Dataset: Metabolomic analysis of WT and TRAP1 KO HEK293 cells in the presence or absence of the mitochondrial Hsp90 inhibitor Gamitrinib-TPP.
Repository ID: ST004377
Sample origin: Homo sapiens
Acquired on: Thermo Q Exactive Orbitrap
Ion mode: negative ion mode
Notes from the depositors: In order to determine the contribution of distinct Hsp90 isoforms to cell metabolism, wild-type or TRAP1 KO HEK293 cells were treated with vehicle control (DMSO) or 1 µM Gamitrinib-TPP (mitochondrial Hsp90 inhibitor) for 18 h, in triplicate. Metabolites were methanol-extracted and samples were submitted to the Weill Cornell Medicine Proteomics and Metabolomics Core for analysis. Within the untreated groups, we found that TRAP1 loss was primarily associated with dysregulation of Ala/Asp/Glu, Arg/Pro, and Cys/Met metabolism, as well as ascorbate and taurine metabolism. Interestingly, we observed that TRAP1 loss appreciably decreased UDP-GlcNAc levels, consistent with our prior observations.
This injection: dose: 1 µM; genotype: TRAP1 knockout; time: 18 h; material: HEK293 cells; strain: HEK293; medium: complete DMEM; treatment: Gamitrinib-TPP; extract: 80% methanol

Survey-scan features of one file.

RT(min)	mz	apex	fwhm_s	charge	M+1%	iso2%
12.55	265.148	3.6e4	12	-	-	-
12.55	264.979	3.2e4	5	-	-	-
12.55	118.041	3.1e4	35	-	-	-
12.55	195.906	3.0e4	11	-	-	-
12.55	297.153	2.7e4	6	-	-	-
12.57	167.997	4.2e5	10	-	-	-
12.57	628.062	4.1e5	8	1	16	-
12.57	338.989	2.6e5	9	-	-	-
12.57	342.956	2.3e5	7	-	-	-
12.57	351.969	9.7e4	14	-	-	-
12.57	448.004	8.5e4	9	-	-	-
12.57	223.020	8.2e4	11	-	-	-
12.57	247.968	8.0e4	6	-	-	-
12.57	325.184	7.1e4	13	-	-	-
12.57	210.932	6.9e4	9	-	-	-
12.57	398.956	6.6e4	6	-	-	-
12.57	519.041	4.7e4	10	-	-	-
12.57	232.925	4.5e4	6	-	-	-
12.57	476.075	4.0e4	5	-	-	-
12.57	541.023	3.9e4	5	-	-	-
12.57	202.036	3.8e4	11	-	-	-
12.57	272.883	3.6e4	10	-	-	-
12.57	384.912	3.0e4	7	-	-	-
12.57	196.002	2.6e4	14	-	-	-
12.57	160.062	2.6e4	16	-	-	-
12.60	306.989	3.9e5	5	-	-	-
12.60	112.040	3.5e5	52	-	-	-
12.60	497.102	2.6e5	8	1	18	-
12.60	194.906	2.4e5	12	-	-	-
12.60	329.988	2.0e5	5	-	-	-
12.60	420.934	1.7e5	7	-	-	-
12.60	95.976	1.7e5	20	-	-	-
12.60	684.061	1.3e5	9	-	-	-
12.60	231.028	1.3e5	13	-	-	-
12.60	402.923	1.3e5	10	-	-	-
12.60	270.968	1.0e5	6	-	-	-
12.60	219.062	1.0e5	6	-	-	-
12.60	325.945	9.4e4	9	-	-	-
12.60	269.942	9.1e4	10	-	-	-
12.60	246.073	8.3e4	11	-	-	-
12.60	367.972	7.6e4	5	-	-	-
12.60	193.035	7.2e4	14	-	-	-
12.60	311.169	6.8e4	14	-	-	-
12.60	710.060	4.9e4	6	-	-	-
12.60	360.016	4.6e4	8	-	-	-
12.60	339.200	3.6e4	8	-	-	-
12.60	154.995	3.0e4	12	-	-	-
12.62	330.902	3.7e5	5	-	-	-
12.62	312.891	3.4e5	5	-	-	-
12.62	319.037	3.0e5	8	-	-	-
12.62	348.912	1.8e5	4	-	-	-
12.62	253.924	1.4e5	5	-	-	-
12.62	726.043	1.1e5	6	-	-	-
12.62	112.052	9.5e4	77	-	-	-
12.62	260.976	8.6e4	6	-	-	-
12.62	399.010	8.3e4	8	-	-	-
12.62	298.932	7.4e4	5	-	-	-
12.62	166.015	7.3e4	24	-	-	-
12.62	252.019	4.1e4	13	-	-	-
12.62	151.521	3.8e4	8	-	-	-
12.64	236.903	4.1e5	6	-	-	-
12.64	308.006	3.4e5	10	-	-	-
12.64	141.031	1.9e5	406	-	-	-
12.64	255.913	1.6e5	5	-	-	-
12.64	336.887	1.5e5	4	-	-	-
12.64	135.045	1.2e5	16	-	-	-
12.64	481.090	1.2e5	9	-	-	-
12.64	256.910	1.1e5	4	-	-	-
12.64	523.999	1.1e5	8	-	-	-
12.64	296.870	9.7e4	5	-	-	-
12.64	224.024	8.7e4	13	-	-	-
12.64	406.901	7.8e4	5	-	-	-
12.64	525.941	7.2e4	4	-	-	-
12.64	261.029	6.2e4	13	-	-	-
12.64	182.046	3.0e4	62	-	-	-
12.66	394.846	4.1e5	5	-	-	-
12.66	352.890	2.5e5	5	-	-	-
12.66	405.983	2.4e5	9	-	-	-
12.66	364.945	2.3e5	6	-	-	-
12.66	434.864	1.2e5	5	-	-	-
12.66	704.061	7.5e4	6	-	-	-
12.66	329.005	6.0e4	6	-	-	-
12.66	94.030	4.6e4	400	-	-	-
12.66	151.051	3.1e4	15	-	-	-
12.66	89.027	2.9e4	10	-	-	-
12.68	193.953	2.5e5	40	-	-	-
12.68	402.995	2.4e5	6	-	-	-
12.68	424.966	1.0e5	11	-	-	-
12.68	272.018	9.0e4	8	-	-	-
12.68	503.960	7.7e4	8	-	-	-
12.68	138.980	4.9e4	18	-	-	-
12.68	164.035	3.3e4	20	-	-	-
12.70	154.928	2.1e5	14	-	-	-
12.70	124.007	1.2e5	5	-	-	-
12.70	154.975	9.3e4	10	-	-	-
12.70	241.060	8.6e4	18	-	-	-
12.70	404.053	8.2e4	20	-	-	-
12.70	244.023	7.4e4	8	-	-	-
12.70	209.013	7.2e4	16	-	-	-
12.70	156.925	6.7e4	6	-	-	-
12.70	184.986	6.5e4	11	-	-	-
12.70	236.957	4.2e4	5	-	-	-
12.70	192.023	3.7e4	10	-	-	-
12.70	221.066	2.8e4	14	-	-	-
12.72	73.030	2.6e5	56	-	-	-
12.72	176.951	7.7e4	10	-	-	-
12.72	254.960	4.8e4	16	-	-	-
12.72	173.009	4.1e4	14	-	-	-
12.72	308.058	4.0e4	52	-	-	-
12.72	280.036	3.8e4	10	-	-	-
12.74	99.009	1.4e5	398	-	-	-
12.74	392.905	8.6e4	19	-	-	-
12.74	194.929	7.8e4	17	-	-	-
12.74	612.808	6.3e4	9	-	-	-
12.74	79.966	4.1e4	5	-	-	-
12.74	904.747	3.9e4	9	-	-	-
12.74	122.966	3.7e4	8	-	-	-
12.74	187.002	3.6e4	8	-	-	-
12.76	158.925	3.8e5	21	-	-	-
12.76	124.040	1.8e5	18	-	-	-
12.76	189.052	1.7e5	18	-	-	-
12.76	122.025	1.2e5	43	-	-	-
12.76	245.007	9.6e4	17	-	-	-
12.76	554.781	5.3e4	23	-	-	-
12.76	162.956	4.5e4	39	-	-	-
12.76	732.731	4.3e4	13	-	-	-
12.76	93.009	3.8e4	13	-	-	-
12.79	287.995	1.7e5	22	-	-	-
12.79	496.863	1.2e5	12	-	-	-
12.79	330.880	1.1e5	48	-	-	-
12.79	139.980	1.0e5	17	-	-	-
12.79	214.996	7.5e4	10	-	-	-
12.79	119.025	5.8e4	189	-	-	-
12.79	73.233	5.0e4	23	-	-	-
12.79	385.974	4.6e4	6	-	-	-
12.79	145.087	4.0e4	10	-	-	-
12.79	145.026	3.9e4	32	-	-	-
12.79	316.869	3.5e4	21	-	-	-
12.81	255.233	2.2e5	468	-	-	-
12.81	398.886	1.6e5	18	-	-	-
12.81	97.974	1.6e5	24	-	-	-
12.81	652.762	1.1e5	26	1	14	-
12.81	804.803	6.0e4	8	-	-	-
12.81	316.910	5.6e4	43	-	-	-
12.81	782.821	5.6e4	8	-	-	-
12.81	176.876	5.1e4	12	-	-	-
12.81	806.766	4.7e4	9	-	-	-
12.81	526.833	4.7e4	32	-	-	-
12.81	142.975	4.6e4	36	-	-	-
12.83	198.918	3.6e5	48	-	-	-
12.83	140.977	3.3e5	18	-	-	-
12.83	586.857	2.1e5	18	-	-	-
12.83	129.031	2.0e5	493	-	-	-
12.83	176.944	1.7e5	35	-	-	-
12.83	96.996	1.3e5	13	-	-	-
12.83	428.857	1.1e5	44	-	-	-
12.83	96.960	9.9e4	10	-	-	-
12.83	96.981	7.7e4	17	-	-	-
12.83	96.963	7.2e4	19	-	-	-
12.83	96.959	7.2e4	9	-	-	-
12.83	176.951	6.9e4	10	-	-	-
12.83	684.839	6.9e4	17	-	-	-
12.83	176.873	5.3e4	14	-	-	-
12.83	80.963	3.4e4	13	-	-	-
12.85	190.018	2.3e5	27	-	-	-
12.85	232.902	1.3e5	48	-	-	-
12.85	96.976	7.7e4	23	-	-	-
12.85	96.962	6.5e4	14	-	-	-
12.85	96.979	6.2e4	9	-	-	-
12.85	139.938	6.0e4	40	-	-	-
12.85	490.881	3.7e4	12	-	-	-
12.85	300.909	2.9e4	18	-	-	-
12.87	170.997	1.0e5	135	-	-	-
12.87	238.981	4.6e4	27	-	-	-
12.87	397.890	4.5e4	17	-	-	-
12.87	96.978	4.4e4	26	-	-	-
12.87	175.025	3.9e4	15	-	-	-
12.87	416.842	3.3e4	13	-	-	-
12.87	144.041	3.0e4	9	-	-	-
12.87	750.745	3.0e4	31	-	-	-
12.89	96.945	1.1e5	14	-	-	-
12.89	454.977	1.1e5	16	-	-	-
12.89	489.994	6.8e4	13	-	-	-
12.89	78.956	5.8e4	19	-	-	-
12.89	139.040	4.1e4	31	-	-	-
12.89	274.913	3.9e4	26	-	-	-
12.89	113.001	2.7e4	6	-	-	-
12.89	180.989	2.7e4	6	-	-	-
12.91	244.982	6.2e4	82	-	-	-
12.91	164.957	5.4e4	32	-	-	-
12.91	129.970	2.9e4	5	-	-	-
12.91	180.030	2.9e4	15	-	-	-
12.94	510.859	4.0e5	37	-	-	-
12.94	706.822	8.9e4	24	-	-	-
12.94	538.819	6.3e4	22	-	-	-
12.94	96.977	5.7e4	20	-	-	-
12.94	409.146	4.7e4	40	-	-	-
12.94	179.976	4.1e4	43	-	-	-
12.94	631.805	3.3e4	6	-	-	-
12.94	198.959	2.9e4	49	-	-	-
12.94	293.055	2.7e4	21	-	-	-
12.96	608.839	1.8e5	26	-	-	-
12.96	534.805	1.8e5	47	-	-	-
12.96	730.768	7.1e4	22	-	-	-
12.96	197.895	7.0e4	40	-	-	-
12.96	160.025	5.7e4	19	-	-	-
12.96	296.895	5.6e4	52	-	-	-
12.96	437.177	4.1e4	6	-	-	-
12.96	218.941	3.1e4	37	-	-	-
12.98	111.020	3.3e5	53	-	-	-
12.98	632.787	1.2e5	44	-	-	-
12.98	436.828	9.3e4	36	-	-	-
12.98	96.987	5.3e4	12	-	-	-
12.98	169.062	4.1e4	90	-	-	-
12.98	414.886	3.9e4	43	-	-	-
12.98	681.778	3.2e4	26	-	-	-
12.98	156.042	3.1e4	12	-	-	-
13.00	233.155	4.1e4	114	-	-	-
13.00	136.948	3.3e4	17	-	-	-
13.00	180.977	2.7e4	13	-	-	-
13.00	636.802	2.4e4	14	-	-	-
13.02	103.015	6.4e4	151	-	-	-
13.02	289.116	5.9e4	12	-	-	-
13.02	80.975	2.8e4	13	-	-	-
13.02	185.155	2.4e4	13	-	-	-
13.04	124.991	6.0e4	31	-	-	-
13.04	423.161	4.2e4	39	-	-	-
13.07	572.792	6.5e4	32	-	-	-
13.07	728.805	5.4e4	43	-	-	-
13.09	135.045	1.2e5	9	-	-	-
13.09	458.853	9.7e4	38	-	-	-
13.09	142.026	4.9e4	103	-	-	-
13.09	395.130	3.2e4	18	-	-	-
13.09	140.047	3.1e4	65	-	-	-
13.09	152.047	3.0e4	23	-	-	-
13.09	168.067	2.8e4	12	-	-	-
13.11	265.148	3.1e4	27	-	-	-
13.11	155.035	2.8e4	20	-	-	-
13.11	173.046	2.8e4	43	-	-	-
13.11	133.992	2.8e4	8	-	-	-
13.13	432.857	2.3e5	43	-	-	-
13.13	103.004	1.8e5	27	-	-	-
13.13	172.025	5.6e4	21	-	-	-
13.13	169.087	3.8e4	275	-	-	-
13.13	167.046	3.3e4	14	-	-	-
13.13	752.753	2.9e4	26	-	-	-
13.13	276.937	2.8e4	27	-	-	-
13.13	604.774	2.5e4	13	-	-	-
13.15	242.991	2.6e5	16	-	-	-
13.15	387.010	1.3e5	16	-	-	-
13.15	630.824	1.1e5	31	-	-	-
13.15	132.954	3.2e4	9	-	-	-
13.15	463.098	2.6e4	10	-	-	-
13.15	457.857	2.6e4	20	-	-	-
13.15	200.057	2.5e4	18	-	-	-
13.17	474.813	1.3e5	30	-	-	-
13.17	365.120	8.1e4	14	-	-	-
13.17	84.009	3.1e4	26	-	-	-
13.17	155.010	2.9e4	25	-	-	-
13.17	674.746	2.6e4	13	-	-	-
13.20	492.823	4.3e4	26	-	-	-
13.20	207.051	2.6e4	16	-	-	-
13.20	130.040	2.5e4	33	-	-	-
13.22	289.033	2.7e5	18	-	-	-
13.22	532.842	1.7e5	34	-	-	-
13.22	241.060	1.2e5	32	-	-	-
13.22	284.947	9.9e4	13	-	-	-
13.22	96.945	6.1e4	17	-	-	-
13.22	378.887	5.3e4	34	-	-	-
13.22	583.796	2.7e4	9	-	-	-
13.22	83.050	2.4e4	9	-	-	-
13.24	480.982	2.0e5	17	-	-	-
13.24	173.009	4.9e4	23	-	-	-
13.24	504.053	4.1e4	12	-	-	-
13.24	131.986	3.2e4	54	-	-	-
13.24	155.021	2.4e4	8	-	-	-
13.26	241.012	3.9e4	13	-	-	-
13.26	156.013	3.0e4	36	-	-	-
13.26	534.781	2.5e4	23	-	-	-
13.28	406.076	3.7e5	13	1	12	-
13.28	352.914	8.4e4	16	-	-	-
13.28	188.057	5.0e4	17	-	-	-
13.28	231.995	3.5e4	14	-	-	-
13.28	401.016	3.0e4	9	-	-	-
13.30	184.002	3.2e5	16	-	-	-
13.30	133.007	8.8e4	16	-	-	-
13.30	135.032	6.3e4	58	-	-	-
13.30	450.839	5.2e4	14	-	-	-
13.30	280.983	4.3e4	17	-	-	-
13.30	338.989	3.7e4	18	-	-	-
13.30	203.023	2.8e4	21	-	-	-
13.30	162.031	2.7e4	26	-	-	-
13.30	153.056	2.6e4	17	-	-	-
13.33	454.839	1.4e5	29	-	-	-
13.33	281.979	6.5e4	16	-	-	-
13.33	654.768	4.5e4	30	-	-	-
13.33	449.082	4.4e4	13	-	-	-
13.33	237.981	4.1e4	13	-	-	-
13.33	652.805	3.8e4	20	-	-	-
13.33	220.943	2.8e4	30	-	-	-
13.35	133.009	2.9e5	9	-	-	-
13.35	434.864	2.1e5	26	-	-	-
13.35	238.977	1.9e5	14	-	-	-
13.35	254.936	9.7e4	17	-	-	-
13.35	133.023	7.9e4	16	-	-	-
13.35	554.826	5.0e4	21	-	-	-
13.35	476.821	4.4e4	23	-	-	-
13.35	548.815	3.5e4	33	-	-	-
13.35	498.846	3.5e4	17	-	-	-
13.35	155.010	2.4e4	16	-	-	-
13.37	124.004	9.2e4	374	-	-	-
13.37	252.973	6.8e4	13	-	-	-
13.37	574.801	4.6e4	18	-	-	-
13.37	129.970	3.2e4	48	-	-	-
13.37	128.031	2.7e4	36	-	-	-
13.39	71.014	1.9e5	19	-	-	-
13.39	351.105	1.8e5	14	1	19	-
13.39	308.969	1.8e5	17	-	-	-
13.39	275.022	1.3e5	9	-	-	-
13.39	147.020	9.6e4	350	-	-	-
13.39	194.997	6.3e4	31	-	-	-
13.39	308.992	4.2e4	9	-	-	-
13.39	136.007	3.5e4	68	-	-	-
13.39	149.061	3.1e4	37	-	-	-
13.39	457.158	2.7e4	8	-	-	-
13.39	358.869	2.4e4	10	-	-	-
13.41	272.948	3.2e5	18	-	-	-
13.41	266.968	1.7e5	17	-	-	-
13.41	238.911	3.3e4	13	-	-	-
13.41	190.015	2.9e4	49	-	-	-
13.43	133.018	2.3e5	16	1	13	-
13.43	356.862	1.0e5	25	-	-	-
13.43	133.055	9.8e4	17	-	-	-
13.43	166.051	2.5e4	20	-	-	-
13.46	394.932	1.2e5	13	-	-	-
13.46	319.044	1.0e5	23	-	-	-
13.46	315.958	9.2e4	17	-	-	-
13.46	303.013	7.6e4	13	-	-	-
13.46	167.002	5.4e4	25	-	-	-
13.46	393.935	3.5e4	9	-	-	-
13.46	158.989	2.5e4	18	-	-	-
13.48	316.954	3.8e5	17	-	-	-
13.48	236.988	2.7e5	19	-	-	-
13.48	235.992	7.9e4	19	-	-	-
13.48	326.935	6.8e4	17	-	-	-
13.48	349.054	5.8e4	15	-	-	-
13.48	313.969	5.6e4	15	-	-	-
13.48	89.022	2.5e4	18	-	-	-
13.50	685.015	4.6e4	9	-	-	-
13.50	194.939	4.4e4	18	-	-	-
13.50	294.906	2.8e4	12	-	-	-
13.50	219.176	2.7e4	8	-	-	-
13.50	183.103	2.7e4	10	-	-	-
13.52	210.008	3.0e5	15	-	-	-
13.52	535.038	4.9e4	15	-	-	-
13.52	587.033	4.3e4	10	-	-	-
13.52	396.843	2.9e4	32	-	-	-
13.52	417.021	2.7e4	22	-	-	-
13.52	167.046	2.6e4	9	-	-	-
13.52	144.981	2.6e4	36	-	-	-
13.54	312.464	2.7e5	16	-	-	-
13.54	352.890	2.2e5	52	-	-	-
13.54	314.966	1.9e5	15	-	-	-
13.54	166.975	7.2e4	13	-	-	-
13.54	701.952	6.9e4	14	-	-	-
13.54	395.846	5.3e4	28	-	-	-
13.54	392.945	4.9e4	35	-	-	-
13.54	734.921	4.2e4	9	-	-	-
13.54	313.463	4.1e4	14	-	-	-
13.54	821.913	3.8e4	14	-	-	-
13.54	202.026	3.6e4	8	-	-	-
13.54	281.965	3.3e4	14	-	-	-
13.54	164.035	3.1e4	8	-	-	-
13.54	476.959	2.6e4	13	-	-	-
13.54	739.902	2.6e4	13	-	-	-
13.56	264.474	3.1e5	15	2	17	-
13.56	311.470	2.2e5	16	2	37	-
13.56	301.475	1.7e5	14	-	-	-
13.56	182.997	1.5e5	20	-	-	-
13.56	516.973	1.3e5	11	2	34	-
13.56	287.995	1.0e5	14	-	-	-
13.56	174.993	9.5e4	19	-	-	-
13.56	246.968	9.2e4	14	-	-	-
13.56	745.916	7.5e4	18	-	-	-
13.56	320.453	6.0e4	11	-	-	-
13.56	641.923	5.3e4	16	-	-	-
13.56	163.025	4.5e4	57	-	-	-
13.56	96.988	4.4e4	86	-	-	-
13.56	385.975	3.4e4	18	-	-	-
13.56	154.026	3.1e4	54	-	-	-
13.56	674.937	2.8e4	8	-	-	-
13.58	625.955	4.1e5	19	1	11	-
13.58	723.935	1.3e5	19	-	-	-
13.58	416.967	1.2e5	14	-	-	-
13.58	252.993	7.2e4	13	-	-	-
13.58	543.945	5.3e4	15	-	-	-
13.58	337.000	4.6e4	19	-	-	-
13.58	454.977	4.1e4	15	-	-	-
13.58	843.899	3.8e4	13	-	-	-
13.58	626.942	3.7e4	10	-	-	-
